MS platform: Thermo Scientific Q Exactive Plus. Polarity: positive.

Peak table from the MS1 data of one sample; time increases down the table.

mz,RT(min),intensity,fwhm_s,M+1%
533.3280,12.72,5.1e5,5,-
237.0665,12.72,5.1e5,4,-
277.0954,12.72,5.0e5,3,-
129.0543,12.72,5.0e5,2,-
257.5795,12.72,5.0e5,4,-
376.0830,12.72,4.9e5,4,-
245.0741,12.72,4.8e5,2,-
279.2314,12.74,2.9e6,5,17
315.2524,12.74,2.4e6,2,-
347.2208,12.74,8.9e5,2,-
873.3964,12.74,8.2e5,4,66
522.3545,12.74,7.2e5,3,46
895.4098,12.74,6.4e5,4,71
556.3676,12.74,6.2e5,9,-
500.3420,12.74,5.2e5,3,-
542.3521,12.74,5.1e5,7,-
120.0252,12.74,5.0e5,85,-
97.4232,12.74,4.5e5,5,-
829.3703,12.75,6.2e5,5,84
183.0801,12.75,5.5e5,3,-
851.8846,12.75,5.3e5,6,-
446.2524,12.76,7.1e5,8,36
807.3572,12.76,6.5e5,6,80
417.3355,12.77,1.6e6,3,-
440.2848,12.77,1.2e6,7,23
468.2794,12.77,8.0e5,4,-
785.3446,12.77,7.0e5,3,89
763.3317,12.77,6.5e5,4,102
399.3249,12.77,6.4e5,3,-
92.0367,12.79,1.9e6,113,-
90.5066,12.79,9.2e5,77,-
741.3189,12.79,6.4e5,3,62
466.3515,12.79,5.4e5,5,-
760.1851,12.79,5.3e5,2,-
431.3147,12.79,5.3e5,5,-
297.2419,12.80,2.7e6,3,21
109.0222,12.80,2.7e6,66,9
409.3416,12.80,2.1e6,3,25
716.5076,12.80,1.2e6,3,44
719.3048,12.80,5.9e5,4,60
369.1716,12.80,4.7e5,3,-
88.5089,12.80,4.5e5,59,-
286.3098,12.81,1.1e6,5,22
272.2943,12.83,8.2e5,13,20
610.4255,12.83,5.5e5,5,55
586.4142,12.83,4.4e5,5,-
588.4119,12.84,5.6e5,5,64
329.2139,12.84,5.2e5,3,-
312.2890,12.84,4.9e5,3,-
846.4401,12.85,1.8e6,3,-
851.3957,12.85,1.6e6,3,50
373.2729,12.85,7.4e5,3,-
566.3990,12.85,6.8e5,5,59
299.1483,12.85,4.8e5,4,-
542.3883,12.86,3.2e6,5,25
109.5214,12.86,1.2e6,66,-
614.4460,12.86,1.0e6,7,37
522.3727,12.86,8.5e5,4,46
525.3618,12.86,6.0e5,5,-
454.3000,12.88,3.1e6,4,23
440.2761,12.88,2.7e6,4,22
398.3257,12.88,1.0e6,3,42
500.3598,12.88,7.8e5,5,66
268.1147,12.88,4.7e5,4,-
112.0177,12.89,4.3e6,84,-
110.5215,12.89,3.3e6,40,-
478.3467,12.89,9.0e5,5,50
113.0164,12.89,6.3e5,67,-
244.2268,12.90,4.1e6,3,15
141.9583,12.90,3.4e6,50,-
84.0808,12.90,1.2e6,120,-
415.3198,12.90,9.2e5,3,-
456.3338,12.90,8.6e5,5,38
287.8882,12.90,6.1e5,14,-
139.9876,12.92,3.4e6,85,5
146.9800,12.92,2.0e6,131,5
138.9950,12.92,1.7e6,39,-
470.3251,12.92,1.3e6,3,38
526.3570,12.92,7.6e5,5,36
207.0172,12.92,6.7e5,52,-
434.3210,12.92,6.6e5,5,35
328.9146,12.92,5.8e5,13,-
110.5215,12.93,3.2e6,4,-
227.2002,12.93,2.4e6,3,-
200.9953,12.93,1.4e6,16,-
762.5547,12.93,4.6e5,5,41
341.3521,12.94,1.2e6,3,-
385.3417,12.95,3.1e6,3,-
346.3310,12.95,5.2e5,5,-
170.0961,12.95,4.5e5,2,-
268.1147,12.97,1.4e6,3,-
484.2659,12.97,8.4e5,3,-
330.3360,12.98,3.2e6,3,21
609.1588,12.98,3.1e6,2,28
424.3410,12.98,2.1e6,3,30
377.1951,12.98,1.6e6,3,-
372.2523,12.98,7.4e5,2,-
529.3630,12.98,6.9e5,4,-
374.3623,12.98,5.0e5,4,-
328.3569,12.98,4.7e5,3,-
718.5289,12.98,4.5e5,6,46
247.1289,12.99,1.7e6,3,-
118.0860,12.99,1.3e6,110,-
447.2180,12.99,1.2e6,4,35
688.4824,12.99,8.5e5,8,33
839.5097,12.99,7.6e5,2,-
243.2103,12.99,7.3e5,2,-
382.0867,12.99,6.8e5,2,-
398.3042,12.99,6.7e5,2,-
91.0540,12.99,6.7e5,3,-
507.3496,12.99,6.5e5,3,51
189.1633,12.99,6.3e5,2,-
450.3565,12.99,6.2e5,4,-
617.4079,12.99,6.1e5,3,47
321.2568,12.99,5.6e5,2,-
600.3937,12.99,5.4e5,5,25
105.0695,12.99,5.2e5,3,-
195.1375,12.99,5.1e5,3,-
215.1792,12.99,4.8e5,2,-
181.1219,12.99,4.6e5,2,-
355.2835,13.01,1.5e6,2,-
701.3695,13.01,1.5e6,2,-
657.4768,13.01,9.3e5,6,40
315.2523,13.01,7.3e5,2,-
337.2341,13.01,6.7e5,2,-
540.3723,13.01,6.3e5,4,36
297.2419,13.01,6.3e5,3,-
485.3362,13.01,5.9e5,5,54
263.2365,13.01,5.3e5,3,-
317.2680,13.01,5.3e5,3,-
586.4146,13.02,4.1e6,6,31
401.3405,13.02,3.4e6,3,33
383.3300,13.02,2.2e6,3,31
416.3544,13.02,1.3e6,3,-
696.4144,13.02,1.3e6,4,41
463.3235,13.02,4.7e5,3,73
286.3099,13.03,1.4e6,6,18
526.3205,13.03,6.0e5,4,-
679.4584,13.03,6.0e5,6,42
569.3880,13.03,5.5e5,7,29
462.3415,13.05,6.6e5,2,-
165.9907,13.05,5.7e5,71,-
163.9903,13.06,2.1e6,77,-
314.3047,13.06,1.8e6,8,22
498.3259,13.06,1.5e6,5,26
111.5216,13.06,1.0e6,46,-
110.5215,13.07,2.8e6,12,-
299.2575,13.07,1.0e6,2,-
281.2469,13.07,7.3e5,4,-
411.3571,13.09,1.9e6,3,24
205.0168,13.09,1.7e6,74,7
483.3068,13.09,9.0e5,3,29
322.2583,13.09,8.3e5,2,-
356.3516,13.09,7.9e5,5,24
443.3144,13.09,6.6e5,3,-
595.4200,13.09,6.5e5,5,59
305.2317,13.09,5.1e5,2,-
373.2729,13.10,2.2e6,3,27
478.2916,13.10,1.7e6,5,26
410.3105,13.10,1.5e6,2,-
366.2843,13.10,1.4e6,3,-
284.2943,13.10,1.0e6,5,21
454.3365,13.10,9.5e5,3,-
573.4070,13.10,7.4e5,5,62
199.1687,13.10,5.7e5,4,-
349.2579,13.10,4.9e5,2,-
400.3413,13.11,3.0e6,3,-
551.3937,13.11,7.9e5,5,64
529.3805,13.12,8.4e5,5,53
507.3674,13.14,8.2e5,6,59
417.2948,13.15,3.3e6,3,24
394.2766,13.15,1.1e6,2,26
485.3544,13.15,1.0e6,6,47
399.3573,13.15,1.0e6,3,-
466.2917,13.15,6.8e5,2,24
256.6241,13.15,6.1e5,2,-
512.3414,13.16,3.0e6,4,24
600.4303,13.16,2.2e6,6,34
454.2916,13.16,1.2e6,2,19
424.2808,13.16,1.1e6,3,18
672.4876,13.16,1.0e6,6,34
463.3413,13.18,1.2e6,5,33
584.3993,13.18,7.6e5,6,28
441.3283,13.18,6.8e5,6,47
510.2814,13.18,6.6e5,3,-
325.2367,13.18,5.3e5,3,-
401.3407,13.20,3.6e6,3,29
426.3568,13.20,1.4e6,3,30
311.1671,13.20,7.5e5,3,-
365.3196,13.20,6.5e5,3,25
537.2857,13.20,5.1e5,3,-
315.0857,13.20,4.5e5,2,-
558.3835,13.20,4.4e5,5,62
110.5215,13.22,2.5e6,8,-
468.3673,13.22,2.1e6,4,28
415.3197,13.22,1.8e6,4,30
184.9852,13.22,1.2e6,71,6
397.3093,13.22,5.7e5,3,-
536.3702,13.23,4.7e5,4,57
746.5241,13.24,6.1e5,9,39
279.2315,13.24,6.1e5,4,-
514.3576,13.24,5.3e5,4,53
439.3564,13.26,2.4e6,3,32
291.1950,13.26,1.9e6,3,-
331.2837,13.26,1.9e6,3,19
276.1591,13.26,1.6e6,3,-
672.4151,13.26,1.6e6,4,38
677.3702,13.26,9.1e5,3,-
355.1577,13.26,7.0e5,3,-
326.6918,13.26,6.1e5,3,-
313.2730,13.26,6.0e5,3,-
492.3445,13.26,5.1e5,4,54
584.3621,13.28,5.3e5,4,48
470.3317,13.28,5.0e5,5,55
144.9819,13.30,4.3e6,9,-
275.1226,13.30,1.1e6,3,28
556.4032,13.30,8.1e5,5,-
598.4150,13.30,5.1e5,5,-
715.5189,13.30,5.0e5,7,55
644.4566,13.31,3.6e6,6,33
732.5452,13.31,3.2e6,7,38
512.3781,13.31,1.4e6,5,26
196.1513,13.31,9.0e5,3,-
255.2316,13.31,6.6e5,3,-
556.3683,13.32,1.5e6,5,30
334.2734,13.32,8.1e5,3,-
357.2781,13.32,7.2e5,3,-
624.4413,13.32,5.2e5,6,67
450.2969,13.33,3.6e6,3,24
496.3385,13.33,2.3e6,3,28
454.3363,13.33,4.4e5,3,-
424.3259,13.35,3.9e6,4,21
643.1406,13.35,3.3e6,3,36
621.1586,13.35,2.3e6,2,-
468.3522,13.35,2.2e6,4,27
366.2844,13.35,7.8e5,2,-
580.4148,13.35,7.2e5,5,66
602.4279,13.35,7.2e5,6,62
379.0691,13.35,7.1e5,2,-
410.3104,13.35,6.7e5,3,-
429.2813,13.35,6.4e5,3,-
279.2314,13.35,6.3e5,4,-
358.5560,13.35,6.2e5,2,-
322.2582,13.35,5.9e5,3,-
498.2814,13.35,5.0e5,4,-
380.2998,13.36,2.7e6,3,-
110.5215,13.36,1.8e6,24,-
383.3300,13.36,1.1e6,4,30
454.3880,13.36,8.9e5,3,-
363.2733,13.36,8.1e5,2,-
385.2552,13.36,7.4e5,2,-
687.1666,13.36,7.3e5,2,32
336.2737,13.36,5.5e5,3,-
558.4017,13.37,7.9e5,5,59
358.3672,13.37,7.7e5,5,23
534.4502,13.37,5.6e5,3,-
365.3196,13.37,5.5e5,3,-
319.2473,13.37,4.4e5,3,-
297.2419,13.39,8.6e5,4,-
536.3882,13.39,7.9e5,6,53
431.3107,13.40,2.5e6,4,25
413.3729,13.40,7.2e5,2,-
207.1902,13.40,4.9e5,2,-
263.6320,13.40,4.6e5,4,-
471.3389,13.41,6.7e5,3,53
570.3837,13.43,1.9e6,5,27
449.3261,13.43,1.6e6,3,51
514.3753,13.43,8.4e5,6,47
311.1635,13.43,8.1e5,3,-
336.5430,13.44,3.0e6,4,36
357.0562,13.44,2.7e6,4,38
427.3133,13.44,2.5e6,4,44
599.1146,13.44,1.8e6,2,34
658.4721,13.44,1.6e6,6,37
492.3623,13.44,1.1e6,6,40
378.5697,13.44,8.6e5,3,38
577.1326,13.44,8.2e5,2,-
642.4412,13.44,6.9e5,6,29
470.3494,13.45,8.4e5,6,48
730.5295,13.45,7.6e5,6,46
450.2033,13.47,3.0e6,3,26
235.1690,13.47,2.1e6,3,-
433.1769,13.47,2.1e6,3,-
792.5657,13.47,1.6e6,3,42
405.3001,13.47,1.3e6,3,41
428.3726,13.47,9.6e5,4,32
305.2318,13.47,6.3e5,3,-
435.1732,13.47,6.0e5,3,-
396.7869,13.47,4.9e5,3,-
204.1381,13.47,4.8e5,3,-
748.5399,13.48,3.8e6,3,38
322.2583,13.48,2.7e6,3,17
249.1846,13.48,2.0e6,3,-
327.2136,13.48,1.2e6,3,-
389.2678,13.48,8.0e5,2,-
287.2213,13.48,6.3e5,3,-
448.3364,13.48,5.6e5,6,60
543.3760,13.48,5.0e5,4,78
284.3307,13.48,4.8e5,13,25
438.2968,13.49,2.5e6,3,23
371.2397,13.49,1.7e6,4,-
586.4148,13.49,9.1e5,4,-
349.2578,13.49,7.4e5,3,-
295.2264,13.49,6.9e5,4,21
630.4410,13.49,5.5e5,3,-
410.3103,13.51,4.1e6,4,19
454.3364,13.51,3.3e6,4,21
498.3624,13.51,2.0e6,4,24
291.2524,13.51,1.5e6,4,-
542.3884,13.51,1.5e6,4,-
415.2657,13.51,8.3e5,4,-
414.2267,13.51,5.4e5,5,-
665.4427,13.52,8.5e5,3,-
643.4616,13.52,6.3e5,3,-
804.5657,13.52,5.8e5,7,46
614.4461,13.52,5.6e5,3,-
480.3070,13.52,5.6e5,3,-
521.3650,13.52,5.4e5,6,65
454.3879,13.52,5.3e5,5,-
499.3512,13.52,5.2e5,5,71
621.4166,13.53,1.9e6,3,27
599.4349,13.53,1.6e6,3,-
522.3725,13.53,6.5e5,3,-
477.3390,13.53,5.6e5,5,40
577.3905,13.54,3.2e6,3,29
555.4090,13.54,3.1e6,3,30
500.3595,13.54,1.7e6,4,47
570.4198,13.54,8.0e5,5,-
355.2836,13.54,4.7e5,3,-
427.3562,13.56,1.3e6,3,-
540.5335,13.56,1.1e6,50,37
299.2577,13.56,7.3e5,3,-
675.4754,13.56,4.9e5,5,90
302.2682,13.56,4.5e5,5,-
478.3468,13.57,3.0e6,3,70
614.4090,13.57,2.0e6,5,36
263.2365,13.57,2.0e6,3,-
526.3935,13.57,1.7e6,3,31
353.1768,13.57,1.3e6,3,-
267.2313,13.57,8.0e5,5,-
685.4714,13.57,4.6e5,5,-
720.4389,13.57,4.4e5,3,-
468.3877,13.58,2.2e6,2,-
330.2630,13.58,1.9e6,3,-
89.0583,13.58,1.4e6,4,-
85.0999,13.58,1.3e6,4,-
269.2080,13.58,1.2e6,4,-
247.2264,13.58,1.1e6,2,-
631.4487,13.58,9.2e5,5,85
107.0700,13.58,8.5e5,2,-
512.4139,13.58,7.4e5,3,-
283.1746,13.58,6.0e5,3,-
264.2528,13.58,4.9e5,3,-
479.3719,13.58,4.4e5,5,-
151.0961,13.60,4.3e6,4,-
195.1222,13.60,2.6e6,3,-
424.3618,13.60,2.5e6,3,21
482.3677,13.60,1.9e6,3,38
239.1483,13.60,1.7e6,5,-
380.3354,13.60,1.6e6,4,-
89.0598,13.60,1.5e6,4,-
85.1014,13.60,1.3e6,3,-
417.2602,13.60,9.6e5,2,-
653.4621,13.60,8.7e5,5,61
410.3463,13.60,8.7e5,3,-
894.6326,13.60,8.1e5,3,-
447.8204,13.60,7.7e5,3,52
97.4235,13.60,7.5e5,5,-
277.1792,13.60,6.2e5,3,-
795.5416,13.60,5.8e5,6,46
103.9553,13.60,4.7e5,96,-
438.3413,13.61,2.2e6,3,28
850.6066,13.61,1.6e6,2,44
269.2469,13.61,1.6e6,2,-
501.3532,13.61,9.8e5,6,25
609.4357,13.61,9.7e5,6,68
387.2836,13.61,8.2e5,5,51
443.3508,13.61,7.2e5,5,30
443.2972,13.61,5.6e5,4,-
395.7973,13.61,4.5e5,8,-
425.8073,13.62,1.5e6,4,70
272.2578,13.62,1.3e6,3,-
532.3830,13.62,8.8e5,2,-
375.2496,13.62,7.0e5,2,-
335.2578,13.62,5.6e5,2,-
488.3569,13.64,2.5e6,2,26
353.2679,13.64,2.1e6,3,-
403.7946,13.64,1.8e6,3,42
394.3156,13.64,1.2e6,4,-
414.7854,13.64,1.2e6,3,41
587.4224,13.64,1.1e6,6,68
468.3073,13.64,8.0e5,3,-
395.2816,13.64,5.7e5,2,-
405.2603,13.65,2.7e6,3,-
227.1274,13.65,1.7e6,3,-
383.2783,13.65,1.6e6,3,-
565.4095,13.65,1.1e6,6,62
219.1741,13.65,9.2e5,2,-
543.3964,13.66,8.9e5,7,22
830.2268,13.66,6.5e5,3,-
